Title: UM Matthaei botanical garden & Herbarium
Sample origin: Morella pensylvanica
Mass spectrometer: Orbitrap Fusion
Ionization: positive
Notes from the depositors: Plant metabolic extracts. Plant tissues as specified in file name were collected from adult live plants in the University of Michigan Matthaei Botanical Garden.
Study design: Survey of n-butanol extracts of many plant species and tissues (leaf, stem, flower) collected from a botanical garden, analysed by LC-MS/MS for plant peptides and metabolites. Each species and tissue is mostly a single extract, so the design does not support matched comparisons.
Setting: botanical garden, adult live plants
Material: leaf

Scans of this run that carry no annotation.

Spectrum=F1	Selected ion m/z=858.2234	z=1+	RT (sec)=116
m/z (Th),int
858.2202,6.6
463.1016,6.0
400.1385,17.0
343.0819,9.4
335.3155,4.5
335.2821,4.4
325.0685,15.0
317.0654,5.3
313.0703,4.8
301.0707,7.8
179.0338,13.9
165.0545,12.1
139.0392,4.3
70.0658,100.0
END

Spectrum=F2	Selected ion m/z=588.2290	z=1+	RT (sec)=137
m/z (Th),int
335.2804,8.1
335.2443,4.5
227.0912,6.6
182.0812,100.0
167.0697,5.0
165.0547,34.6
136.0756,26.9
123.0441,4.4
END

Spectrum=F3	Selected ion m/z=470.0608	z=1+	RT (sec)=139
m/z (Th),int
447.0443,42.5
429.0336,100.0
419.0487,32.9
401.0388,83.7
383.0280,58.9
365.0170,17.5
357.0117,18.3
355.0328,8.1
339.0384,12.6
337.0218,8.2
313.0226,15.8
263.0070,33.4
249.0280,25.3
244.9963,38.2
231.0174,42.1
213.0068,13.9
203.0227,8.4
187.0276,14.8
END

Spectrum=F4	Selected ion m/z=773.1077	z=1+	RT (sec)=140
m/z (Th),int
746.3057,11.6
535.0419,32.9
468.1532,6.0
429.1364,100.0
401.0375,9.2
383.0298,15.4
365.0153,6.8
335.2602,15.1
335.2175,14.6
271.2053,6.1
218.1534,6.1
90.1178,5.4
82.9190,6.2
END

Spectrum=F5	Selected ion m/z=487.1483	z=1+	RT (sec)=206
m/z (Th),int
487.1484,10.2
441.1449,79.8
441.0922,5.8
381.1221,55.0
362.1245,4.4
339.1113,100.0
335.1391,6.6
321.1005,95.8
315.1102,5.8
309.1006,5.6
297.1001,17.1
291.0904,13.0
279.0902,12.7
249.0798,6.4
219.0172,5.3
177.0074,5.7
158.9966,11.3
153.0182,4.2
END

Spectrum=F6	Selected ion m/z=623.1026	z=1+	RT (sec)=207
m/z (Th),int
623.1010,12.7
603.4199,7.1
455.0616,48.8
335.1997,22.1
335.1645,10.2
331.0455,13.8
319.0444,100.0
287.0559,18.0
285.0398,12.1
263.0547,23.3
205.9001,8.5
197.7758,7.7
179.0339,19.8
151.0391,8.9
142.0094,7.5
127.0389,44.0
98.0582,7.9
52.0344,5.2
END

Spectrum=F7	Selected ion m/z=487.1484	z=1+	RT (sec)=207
m/z (Th),int
487.1505,9.1
441.1479,15.4
381.1219,52.8
339.1114,100.0
321.1006,86.6
309.1006,5.0
297.1015,7.8
291.0894,10.0
279.0901,8.2
177.0076,4.9
158.9962,9.6
END

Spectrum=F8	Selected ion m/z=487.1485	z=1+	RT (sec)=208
m/z (Th),int
487.1477,8.2
441.1474,6.8
381.1217,50.6
339.1112,100.0
321.1006,91.0
309.1019,4.8
303.0909,4.0
297.0996,10.0
291.0904,10.6
279.0901,9.0
177.0071,5.5
158.9963,12.2
END

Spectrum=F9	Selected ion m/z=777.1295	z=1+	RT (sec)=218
m/z (Th),int
457.0764,16.1
451.0651,16.6
439.0656,58.6
421.0547,20.8
393.0600,16.8
319.0450,72.7
313.0336,36.1
301.0344,100.0
297.0397,17.7
291.0499,21.6
289.0674,12.4
289.0341,46.5
287.0555,13.0
273.0381,24.5
255.0291,35.9
177.0183,20.6
143.0340,48.4
139.0389,59.0
END

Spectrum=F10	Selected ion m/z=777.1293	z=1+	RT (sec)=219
m/z (Th),int
457.0759,15.5
451.0656,21.1
439.0652,64.4
421.0540,25.5
393.0615,15.3
319.0453,70.4
313.0341,33.9
301.0338,100.0
297.0397,13.4
291.0492,29.0
289.0338,51.2
283.0232,16.0
273.0395,31.6
255.0284,22.7
177.0181,22.5
153.0183,21.2
143.0340,38.8
139.0389,51.0
END

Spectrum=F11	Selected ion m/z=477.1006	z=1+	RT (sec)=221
m/z (Th),int
477.1015,100.0
455.9288,5.5
335.2423,10.2
335.2051,13.3
335.1708,6.1
291.2542,5.1
153.0188,6.4
82.9179,5.9
64.0821,4.0
51.0279,4.2
END

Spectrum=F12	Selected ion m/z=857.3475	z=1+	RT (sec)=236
m/z (Th),int
471.1534,89.3
443.1596,21.9
425.1482,100.0
365.1258,31.3
341.1266,6.5
335.2444,4.1
323.1160,38.3
305.1058,12.5
158.9968,8.2
END

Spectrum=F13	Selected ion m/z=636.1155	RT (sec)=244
m/z (Th),int
322.0526,41.1
321.0499,54.8
320.0480,59.3
319.0446,42.2
318.0791,7.9
317.0753,9.7
316.0746,7.8
315.0711,7.2
156.0258,6.8
155.0227,28.0
154.0214,50.6
153.0181,100.0
END

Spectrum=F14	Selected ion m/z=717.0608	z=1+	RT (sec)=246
m/z (Th),int
689.0591,11.6
671.0517,33.5
559.0397,19.0
545.0214,6.1
541.0295,16.7
527.0145,9.9
509.0070,5.3
411.0244,28.7
393.0121,100.0
375.0021,13.9
356.9940,6.1
228.8657,4.7
193.2325,4.4
86.0265,4.1
END

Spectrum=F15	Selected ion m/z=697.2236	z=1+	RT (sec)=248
m/z (Th),int
697.2223,100.0
679.2137,8.7
559.1907,11.0
541.1799,6.1
498.9251,3.1
409.1602,63.4
391.1496,41.7
373.1388,16.4
348.9077,3.2
289.0680,4.0
277.2058,2.5
203.0966,2.8
END

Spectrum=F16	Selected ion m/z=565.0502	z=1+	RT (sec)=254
m/z (Th),int
537.0530,30.2
519.0440,29.4
435.0271,13.4
417.0120,5.1
411.0231,36.6
393.0127,100.0
375.0024,13.5
356.9933,8.1
335.2269,5.0
END

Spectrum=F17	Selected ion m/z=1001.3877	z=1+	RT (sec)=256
m/z (Th),int
821.3188,31.2
803.3110,14.2
789.2957,23.7
785.2995,15.2
771.2799,8.6
753.2685,9.8
519.1966,9.4
517.1811,100.0
501.1862,17.5
499.1693,27.1
485.1543,25.5
467.1428,12.5
457.1589,13.9
335.2473,10.3
335.2130,12.6
305.1497,9.1
303.1320,9.0
285.1236,7.9
END

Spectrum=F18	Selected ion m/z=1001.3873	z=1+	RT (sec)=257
m/z (Th),int
821.3212,23.4
803.3112,10.2
789.2973,27.0
785.3000,12.2
753.2776,10.8
519.1972,7.4
517.1814,100.0
501.1886,8.1
499.1694,22.1
487.1706,7.4
485.1555,26.2
469.1628,9.7
467.1445,13.0
457.1615,8.2
449.1298,8.0
303.1334,7.3
287.1407,6.3
285.1233,6.9
END

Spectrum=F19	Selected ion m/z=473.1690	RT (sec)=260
m/z (Th),int
455.1880,7.4
445.1749,4.2
427.1635,98.0
413.1780,8.9
411.1978,13.8
311.1461,100.0
END

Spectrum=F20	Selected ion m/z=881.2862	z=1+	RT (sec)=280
m/z (Th),int
516.5203,7.0
425.0892,5.9
305.0652,90.0
299.0543,7.5
289.0695,23.5
287.0549,100.0
277.0707,45.0
275.0544,30.7
259.0603,10.3
253.1417,7.1
235.1338,10.1
181.0516,6.3
179.0344,30.3
163.0387,5.7
155.0338,81.5
151.0391,88.8
139.0388,63.4
127.0387,12.6
END

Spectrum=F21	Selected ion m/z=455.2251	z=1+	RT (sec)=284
m/z (Th),int
427.1638,52.7
409.1531,100.0
385.1852,9.2
339.1768,8.4
335.2905,4.9
335.2553,5.7
335.2223,4.4
307.1212,12.1
237.0279,6.7
219.0175,9.6
147.0446,4.6
END

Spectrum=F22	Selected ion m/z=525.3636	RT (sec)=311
m/z (Th),int
328.1622,100.0
327.1588,30.0
310.1514,7.4
208.1047,13.2
207.1014,13.6
192.1096,4.2
191.1062,4.0
164.0788,8.4
163.0753,15.2
131.0491,4.3
END

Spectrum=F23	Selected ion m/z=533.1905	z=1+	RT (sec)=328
m/z (Th),int
487.1848,100.0
367.1426,10.3
355.1417,28.5
309.0488,11.8
291.0385,84.7
267.0389,5.8
249.0276,25.6
231.0172,7.9
219.0176,5.1
201.0070,5.5
END

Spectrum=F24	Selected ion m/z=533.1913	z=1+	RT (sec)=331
m/z (Th),int
487.1849,100.0
367.1428,7.8
355.1424,31.0
309.0487,5.0
291.0385,76.1
267.0386,6.8
249.0280,37.1
231.0172,9.5
219.0174,9.1
201.0072,7.5
177.0067,4.9
158.9966,11.0
END

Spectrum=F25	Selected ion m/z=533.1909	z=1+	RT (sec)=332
m/z (Th),int
487.1850,100.0
367.1426,9.3
355.1423,27.9
309.0497,5.2
291.0385,75.8
267.0391,6.2
249.0280,30.6
231.0175,9.4
219.0176,9.6
201.0074,6.9
177.0071,4.2
158.9964,10.0
END

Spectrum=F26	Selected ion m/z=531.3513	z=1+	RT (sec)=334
m/z (Th),int
531.3503,100.0
486.8143,3.0
485.2391,7.4
351.2867,22.7
335.3127,12.2
203.0525,4.8
177.0881,7.0
56.0145,2.2
END

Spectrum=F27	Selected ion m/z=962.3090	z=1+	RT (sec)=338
m/z (Th),int
746.1467,7.2
705.6074,6.6
655.9919,7.2
475.1540,7.3
451.1535,15.7
371.1873,6.5
335.3504,9.3
335.3070,22.5
315.0709,18.3
297.0604,23.5
271.0598,11.2
257.0806,56.1
239.0702,34.4
213.0912,10.6
199.0764,6.4
171.0291,24.2
153.0181,100.0
97.0288,7.9
END

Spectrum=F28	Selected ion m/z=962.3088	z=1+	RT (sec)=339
m/z (Th),int
814.9714,7.2
746.1711,13.5
670.4433,7.8
517.1628,8.6
493.1620,6.7
475.1561,14.3
451.1563,10.0
335.3142,31.0
335.2795,10.5
315.0695,19.7
297.0616,21.4
271.0605,10.4
257.0813,43.2
239.0695,32.7
171.0286,18.1
153.0182,100.0
87.9976,4.7
85.0057,5.1
END

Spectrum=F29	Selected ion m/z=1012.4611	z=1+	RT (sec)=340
m/z (Th),int
797.3568,97.5
779.3475,67.4
761.3322,5.7
746.1830,7.7
687.3025,6.9
621.3256,35.9
619.9656,5.8
603.3147,12.1
445.2924,11.7
427.1963,100.0
353.1584,18.9
335.3333,15.6
335.2895,14.7
335.1485,17.3
325.1640,19.3
323.2310,5.9
307.1547,22.7
289.1429,19.3
END

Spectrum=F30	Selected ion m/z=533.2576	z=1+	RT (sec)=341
m/z (Th),int
533.2566,100.0
514.2387,3.7
480.0702,4.0
445.2048,16.6
444.1632,3.2
381.2278,4.3
360.3347,3.1
355.8787,4.0
208.9325,3.1
147.0701,3.1
118.8931,3.2
77.0405,2.8
57.0566,3.0
END

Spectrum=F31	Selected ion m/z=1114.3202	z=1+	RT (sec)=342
m/z (Th),int
746.2283,5.6
577.1805,4.3
517.1627,7.9
493.1655,5.6
475.1526,8.2
451.1516,4.7
379.0832,4.7
335.3291,12.0
335.2863,5.6
315.0715,20.0
297.0607,16.7
271.0606,5.8
257.0801,34.0
239.0702,13.8
171.0290,13.3
153.0182,100.0
127.0389,5.8
97.0287,4.2
END

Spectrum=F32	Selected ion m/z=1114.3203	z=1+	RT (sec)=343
m/z (Th),int
595.2003,4.2
559.1743,6.2
517.1630,5.8
475.1540,8.8
451.1542,7.8
315.0710,19.5
297.0598,23.6
295.0602,5.7
271.0593,8.2
257.0806,35.7
239.0699,16.2
171.0285,16.2
153.0182,100.0
127.0392,5.0
109.0287,4.4
END

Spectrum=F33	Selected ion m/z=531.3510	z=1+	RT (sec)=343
m/z (Th),int
531.3498,100.0
335.3402,10.7
335.3002,10.4
268.2546,5.5
112.0972,4.1
END

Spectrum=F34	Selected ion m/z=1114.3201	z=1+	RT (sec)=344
m/z (Th),int
840.8213,6.7
517.1632,7.8
493.1683,7.9
475.1514,12.0
451.1563,8.7
315.0710,14.6
313.1241,6.8
297.0606,25.2
270.9003,5.5
257.0809,35.5
239.0698,15.0
184.0508,5.9
171.0287,17.6
153.0181,100.0
127.0391,6.3
END

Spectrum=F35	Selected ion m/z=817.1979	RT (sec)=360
m/z (Th),int
479.1343,40.5
461.1222,16.3
359.1121,50.0
341.1016,100.0
335.3551,18.1
331.1177,21.6
329.1016,20.5
317.1022,21.2
317.0653,52.6
299.0546,31.4
289.0697,17.2
205.0858,15.1
193.0857,13.8
181.0860,49.4
179.0336,56.1
155.0334,11.7
151.0387,16.3
139.0391,45.2
END

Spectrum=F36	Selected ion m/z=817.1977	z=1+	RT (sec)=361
m/z (Th),int
479.1331,19.4
461.1204,15.5
359.1126,39.2
341.1013,82.2
331.1179,18.7
329.1009,23.9
317.1015,22.5
317.0650,55.5
299.0552,37.2
289.0706,18.2
233.0810,12.7
205.0862,27.1
193.0857,25.7
181.0856,66.1
179.0339,82.8
155.0343,20.0
151.0389,32.3
139.0389,100.0
END

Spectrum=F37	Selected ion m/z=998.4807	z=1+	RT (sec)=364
m/z (Th),int
942.9214,5.0
746.3168,5.7
670.4786,5.4
639.3378,33.9
621.3263,100.0
603.3136,6.2
427.1960,46.5
356.3215,4.4
353.1599,6.2
335.3360,12.8
335.1478,8.3
330.8984,4.5
325.1654,5.9
307.1516,8.0
289.1429,4.3
269.1743,77.0
195.1376,4.6
149.1327,6.6
END

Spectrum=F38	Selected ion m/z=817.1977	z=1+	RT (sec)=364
m/z (Th),int
479.1349,33.7
461.1221,19.5
359.1125,31.2
341.1020,100.0
331.1173,30.8
329.1021,35.3
317.1024,19.4
317.0654,49.2
299.0555,45.2
289.0708,20.0
233.0804,17.0
205.0859,29.9
193.0857,27.4
181.0858,84.6
179.0339,92.6
155.0339,34.1
151.0392,26.3
139.0391,93.4
END

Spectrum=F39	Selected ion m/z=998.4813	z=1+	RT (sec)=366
m/z (Th),int
817.3241,4.4
670.5344,4.2
639.3386,16.0
621.3271,100.0
603.3176,4.2
427.1958,70.4
424.1919,4.2
335.3331,13.8
335.1479,4.5
325.1642,5.9
307.1526,8.4
269.1743,46.9
207.1374,4.5
82.9186,4.7
END

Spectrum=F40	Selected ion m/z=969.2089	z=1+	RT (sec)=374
m/z (Th),int
760.4351,4.6
479.1352,9.4
425.0864,10.9
392.0079,4.7
341.1020,100.0
336.8532,4.6
335.4030,4.4
335.3756,8.5
335.3386,7.2
299.0546,22.4
287.0545,5.7
231.0643,6.2
205.0862,51.7
181.0860,5.3
163.0388,73.8
153.0182,58.4
139.0386,11.7
82.9118,4.2
END

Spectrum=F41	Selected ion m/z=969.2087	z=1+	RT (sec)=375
m/z (Th),int
746.1992,6.8
670.5077,6.8
653.1127,5.1
549.4417,6.1
479.1317,8.7
425.0848,7.2
424.1944,5.2
341.1015,100.0
335.3825,7.8
335.3409,9.4
317.1023,4.7
299.0553,23.9
289.0702,6.9
231.0654,5.8
205.0859,44.5
163.0390,72.2
153.0182,49.4
139.0389,13.4
END

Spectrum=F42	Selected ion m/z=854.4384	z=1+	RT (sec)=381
m/z (Th),int
807.6635,7.1
746.3389,12.0
495.2961,69.0
477.2838,18.0
461.1308,6.2
371.4518,6.2
335.4059,17.5
335.3620,16.7
285.1693,100.0
267.1588,78.8
229.1415,6.5
165.1273,7.3
147.1171,6.0
62.9495,4.5
END

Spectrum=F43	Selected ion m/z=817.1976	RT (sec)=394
m/z (Th),int
649.1536,36.1
591.4969,49.1
573.4932,30.2
513.1369,35.5
479.1339,100.0
461.1227,82.1
353.1006,31.0
343.1186,43.6
341.1006,50.0
335.2598,37.3
313.2732,68.0
287.0555,46.5
263.0550,37.0
261.2207,45.2
205.0858,31.7
193.0860,60.2
139.0389,62.7
127.0388,25.5
END

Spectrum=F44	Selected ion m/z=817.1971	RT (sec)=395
m/z (Th),int
591.4988,56.2
573.4892,50.1
555.1497,17.1
539.2879,17.7
479.1340,81.9
461.1230,50.7
353.1007,30.4
343.1171,31.6
341.1019,25.9
335.2575,78.1
313.2729,100.0
287.0549,31.2
263.0545,19.5
261.2212,70.1
205.0852,19.9
193.0857,47.1
179.0337,17.9
139.0388,36.3
END

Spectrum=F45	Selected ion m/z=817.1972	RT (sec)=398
m/z (Th),int
591.4963,33.8
479.1336,100.0
461.1233,88.7
385.1273,21.8
371.1120,26.5
353.1003,29.6
343.1174,34.1
341.1011,44.1
335.2580,31.8
329.1015,29.1
313.2734,58.3
287.0549,37.4
263.0552,39.2
261.2206,35.2
205.0859,27.1
193.0857,50.8
179.0340,22.9
139.0390,44.9
END

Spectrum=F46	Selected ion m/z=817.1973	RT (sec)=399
m/z (Th),int
649.1589,18.6
591.4964,64.9
573.4869,30.5
479.1325,77.1
461.1263,47.6
371.1134,19.8
353.1024,28.6
343.1177,24.6
341.1024,35.5
335.2568,57.8
329.1020,16.2
313.2735,100.0
287.0565,27.4
263.0548,23.1
261.2216,79.4
205.0859,21.1
193.0860,35.5
139.0391,41.5
END

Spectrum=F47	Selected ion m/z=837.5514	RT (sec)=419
m/z (Th),int
746.1395,17.2
611.4650,16.9
576.5036,76.0
575.5016,15.0
574.4892,19.5
564.2866,11.6
540.2908,15.0
471.1014,9.0
338.2757,39.2
337.2708,49.3
336.2615,36.8
335.3857,16.4
335.2576,32.8
315.2799,12.1
314.2776,83.6
313.2738,100.0
261.2216,12.1
239.2373,9.4
END

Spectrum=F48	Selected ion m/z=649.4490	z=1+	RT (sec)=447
m/z (Th),int
369.2248,5.1
299.1826,9.6
283.1515,4.5
269.1721,8.9
253.1406,66.0
223.1301,99.5
207.0988,53.5
193.1196,39.2
177.0883,100.0
131.1066,5.6
END

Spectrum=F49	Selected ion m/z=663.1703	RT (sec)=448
m/z (Th),int
607.3908,61.3
551.3282,78.5
495.2655,76.4
439.2033,11.7
379.0817,4.4
377.1227,15.0
153.0546,39.5
147.0440,100.0
111.0443,26.2
END

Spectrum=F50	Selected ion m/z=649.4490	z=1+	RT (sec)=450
m/z (Th),int
369.2246,5.4
299.1825,8.4
269.1716,8.5
253.1406,60.1
223.1300,100.0
207.0988,52.9
193.1196,35.7
177.0883,99.7
131.1068,5.4
59.0499,4.4
END

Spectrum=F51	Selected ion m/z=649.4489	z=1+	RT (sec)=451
m/z (Th),int
369.2235,6.5
299.1822,7.3
269.1720,6.9
253.1404,55.3
223.1300,100.0
207.0988,55.6
193.1195,39.8
177.0882,92.6
131.1066,5.2
END

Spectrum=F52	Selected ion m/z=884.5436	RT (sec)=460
m/z (Th),int
884.5433,100.0
852.5174,7.6
607.2542,4.5
606.2458,30.3
605.2389,38.3
574.2198,4.8
562.2570,7.7
547.2338,9.6
546.2227,4.0
545.2178,35.8
534.2250,9.1
533.2178,18.8
530.2319,2.3
517.2233,3.3
506.2310,2.4
474.2041,3.3
473.1973,2.8
END

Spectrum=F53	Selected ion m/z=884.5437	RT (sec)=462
m/z (Th),int
884.5434,100.0
852.5183,7.3
607.2547,4.4
606.2458,28.0
605.2390,36.5
574.2196,4.0
573.2121,1.6
562.2571,7.2
547.2335,10.0
546.2222,3.3
545.2180,34.0
534.2253,9.3
533.2180,18.0
530.2300,2.4
517.2236,2.9
506.2312,2.9
474.2043,3.2
473.1973,2.3
END

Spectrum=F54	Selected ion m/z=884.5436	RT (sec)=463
m/z (Th),int
884.5433,100.0
852.5177,7.1
607.2540,5.0
606.2462,29.7
605.2390,38.1
574.2200,4.2
573.2145,2.0
562.2565,6.8
547.2336,11.2
546.2235,3.7
545.2180,34.1
534.2250,8.8
533.2177,18.7
530.2294,2.9
517.2230,3.1
506.2310,2.6
474.2045,3.4
473.1966,3.2
END

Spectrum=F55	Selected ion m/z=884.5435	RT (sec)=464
m/z (Th),int
884.5430,100.0
852.5170,7.4
607.2539,4.1
606.2457,28.7
605.2386,36.7
574.2192,4.5
573.2128,1.5
562.2563,7.0
547.2335,9.4
546.2225,3.2
545.2176,34.4
534.2252,8.8
533.2175,17.5
530.2316,2.5
517.2228,3.5
506.2309,2.4
474.2038,3.6
473.1958,2.7
END

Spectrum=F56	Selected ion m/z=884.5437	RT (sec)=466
m/z (Th),int
884.5432,100.0
852.5177,8.0
607.2542,5.0
606.2458,29.1
605.2390,36.8
574.2198,4.4
573.2130,1.7
562.2573,7.7
547.2335,9.5
546.2231,3.4
545.2180,34.5
534.2251,10.4
533.2178,18.0
530.2300,3.0
517.2239,2.9
506.2307,2.4
474.2041,3.6
473.1959,2.9
END

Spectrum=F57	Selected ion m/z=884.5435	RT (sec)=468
m/z (Th),int
884.5430,100.0
852.5167,7.9
607.2548,5.0
606.2457,30.1
605.2390,37.6
574.2193,4.8
573.2109,2.1
562.2574,7.3
547.2332,10.4
546.2238,3.5
545.2178,36.2
534.2246,9.1
533.2172,17.5
530.2292,2.8
517.2228,3.2
506.2301,2.4
474.2041,3.3
473.1959,2.9
END

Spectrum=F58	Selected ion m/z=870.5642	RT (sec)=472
m/z (Th),int
870.5637,100.0
838.5385,3.3
594.2784,1.4
593.2750,4.2
592.2669,25.3
591.2598,10.6
560.2405,1.8
548.2780,6.5
533.2545,5.6
532.2465,1.1
531.2389,11.4
520.2463,8.1
519.2386,13.1
516.2503,1.5
492.2516,2.8
460.2248,2.8
459.2176,3.2
END

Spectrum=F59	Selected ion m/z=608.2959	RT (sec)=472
m/z (Th),int
608.2925,100.0
576.2342,2.1
549.2491,40.4
548.2390,20.9
536.2417,7.5
535.2334,2.7
521.2595,8.0
503.2441,15.3
502.2359,3.2
492.2528,2.7
477.2260,3.0
475.2123,9.4
452.2203,2.3
448.2238,2.1
END

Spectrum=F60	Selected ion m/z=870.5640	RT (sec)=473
m/z (Th),int
870.5638,100.0
838.5366,3.6
594.2796,1.1
593.2748,4.1
592.2671,25.7
591.2593,11.1
560.2421,1.8
548.2783,6.2
533.2542,5.9
532.2456,1.3
531.2387,11.9
520.2465,9.2
519.2386,12.7
516.2508,1.3
505.2212,1.0
492.2522,3.0
460.2257,2.3
459.2174,3.2
END

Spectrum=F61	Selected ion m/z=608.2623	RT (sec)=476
m/z (Th),int
608.2612,86.6
576.2357,4.2
549.2491,100.0
548.2408,54.9
536.2412,18.9
535.2336,6.0
521.2593,18.6
503.2440,35.6
502.2353,7.2
492.2520,6.2
477.2270,7.6
475.2126,21.6
452.2206,5.0
448.2236,4.9
END

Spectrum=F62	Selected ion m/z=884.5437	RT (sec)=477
m/z (Th),int
884.5431,100.0
852.5170,7.8
607.2537,4.6
606.2455,29.1
605.2391,35.3
574.2186,4.3
573.2128,2.0
562.2572,6.9
547.2336,10.9
546.2222,4.0
545.2179,36.0
534.2239,9.0
533.2174,18.1
530.2300,2.9
517.2223,3.7
506.2303,3.0
474.2041,3.7
473.1960,2.8
END

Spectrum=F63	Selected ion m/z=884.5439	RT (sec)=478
m/z (Th),int
884.5432,100.0
852.5173,7.5
607.2551,5.3
606.2460,30.8
605.2390,39.0
574.2206,4.8
573.2114,1.9
562.2571,8.0
547.2338,10.2
546.2229,3.5
545.2180,36.3
534.2245,9.3
533.2178,19.1
530.2300,3.0
517.2234,2.8
506.2316,2.8
474.2041,3.9
473.1957,3.5
END

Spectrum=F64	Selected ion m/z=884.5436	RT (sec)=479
m/z (Th),int
884.5433,100.0
852.5171,7.9
607.2541,4.1
606.2459,28.4
605.2391,35.7
574.2199,4.6
573.2126,1.7
562.2571,7.1
547.2335,11.1
546.2237,3.3
545.2180,33.2
534.2250,8.7
533.2173,17.3
530.2300,3.0
517.2236,2.8
506.2297,2.8
474.2044,3.3
473.1966,2.3
END

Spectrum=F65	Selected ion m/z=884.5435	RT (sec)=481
m/z (Th),int
884.5432,100.0
852.5175,7.9
607.2537,4.3
606.2458,26.4
605.2391,35.9
574.2202,4.5
573.2133,2.1
562.2573,7.3
547.2335,10.1
546.2225,3.7
545.2179,32.6
534.2248,8.7
533.2176,17.1
530.2307,2.8
517.2231,3.1
506.2304,2.3
474.2029,2.7
473.1955,2.8
END

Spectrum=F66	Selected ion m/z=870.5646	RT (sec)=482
m/z (Th),int
870.5640,100.0
838.5381,3.1
593.2740,3.5
592.2672,24.5
591.2599,10.6
560.2413,1.7
548.2784,6.5
533.2540,5.2
532.2443,1.2
531.2388,11.7
520.2467,8.4
519.2391,12.4
516.2518,1.4
492.2517,2.7
460.2254,2.3
459.2177,3.3
END

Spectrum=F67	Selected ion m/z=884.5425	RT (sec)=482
m/z (Th),int
884.5433,100.0
852.5175,7.9
607.2555,4.3
606.2459,29.2
605.2392,35.0
574.2199,4.1
573.2134,1.6
562.2574,7.6
547.2337,9.2
546.2230,3.4
545.2180,32.9
534.2245,8.8
533.2175,17.7
530.2313,2.9
517.2230,3.5
506.2304,2.3
474.2030,3.1
473.1965,2.4
END

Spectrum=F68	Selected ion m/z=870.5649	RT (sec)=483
m/z (Th),int
870.5641,100.0
838.5375,3.6
593.2760,3.2
592.2672,25.2
591.2598,10.7
560.2408,2.1
548.2780,6.8
533.2545,5.8
532.2460,1.3
531.2388,12.6
520.2466,9.4
519.2386,12.7
516.2515,1.6
492.2518,2.9
460.2246,2.8
459.2169,3.6
END

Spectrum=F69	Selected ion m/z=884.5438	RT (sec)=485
m/z (Th),int
884.5435,100.0
852.5175,8.2
607.2550,4.7
606.2461,30.3
605.2393,40.4
574.2199,4.8
573.2120,1.7
562.2573,7.0
547.2336,11.4
546.2225,3.6
545.2181,36.6
534.2250,8.8
533.2177,17.5
530.2321,2.7
517.2242,3.4
506.2310,2.9
474.2044,3.7
473.1962,3.3
END

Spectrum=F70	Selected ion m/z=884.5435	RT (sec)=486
m/z (Th),int
884.5434,100.0
852.5172,7.0
607.2546,4.4
606.2458,27.1
605.2391,37.3
574.2205,3.8
573.2130,1.6
562.2572,6.7
547.2338,9.0
546.2233,3.4
545.2181,35.1
534.2244,9.2
533.2172,18.2
530.2302,2.9
517.2243,3.2
506.2312,2.5
474.2032,3.8
473.1964,3.1
END

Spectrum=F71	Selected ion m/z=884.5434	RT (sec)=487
m/z (Th),int
884.5433,100.0
852.5178,7.4
607.2537,4.6
606.2459,29.0
605.2391,37.7
574.2193,4.1
573.2123,1.8
562.2565,7.4
547.2339,10.3
546.2227,3.8
545.2180,36.9
534.2242,8.6
533.2177,19.4
530.2295,3.1
517.2233,3.6
506.2318,2.7
474.2037,4.0
473.1969,2.7
END

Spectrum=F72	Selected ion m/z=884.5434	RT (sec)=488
m/z (Th),int
884.5431,100.0
852.5176,7.5
607.2542,5.3
606.2459,29.6
605.2389,39.8
574.2198,4.7
573.2104,1.8
562.2569,6.9
547.2336,11.4
546.2231,3.7
545.2178,36.9
534.2246,9.8
533.2173,18.8
530.2307,3.3
517.2242,3.2
506.2306,2.4
474.2040,3.4
473.1960,3.1
END

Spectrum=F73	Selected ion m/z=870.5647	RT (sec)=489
m/z (Th),int
870.5638,100.0
838.5372,3.4
594.2792,1.3
593.2756,4.0
592.2672,23.6
591.2596,10.3
560.2410,2.2
548.2781,6.5
533.2542,4.9
532.2440,1.3
531.2386,12.1
520.2463,8.8
519.2386,12.6
516.2523,1.4
492.2511,2.7
460.2247,2.5
459.2176,3.4
END

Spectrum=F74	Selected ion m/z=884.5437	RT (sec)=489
m/z (Th),int
884.5431,100.0
852.5169,8.3
607.2539,5.2
606.2457,30.2
605.2391,39.4
574.2192,4.8
573.2118,1.7
562.2573,6.8
547.2335,11.2
546.2222,3.3
545.2180,36.0
534.2242,9.1
533.2173,18.4
530.2311,3.2
517.2237,3.2
506.2300,3.0
474.2041,4.1
473.1962,3.0
END
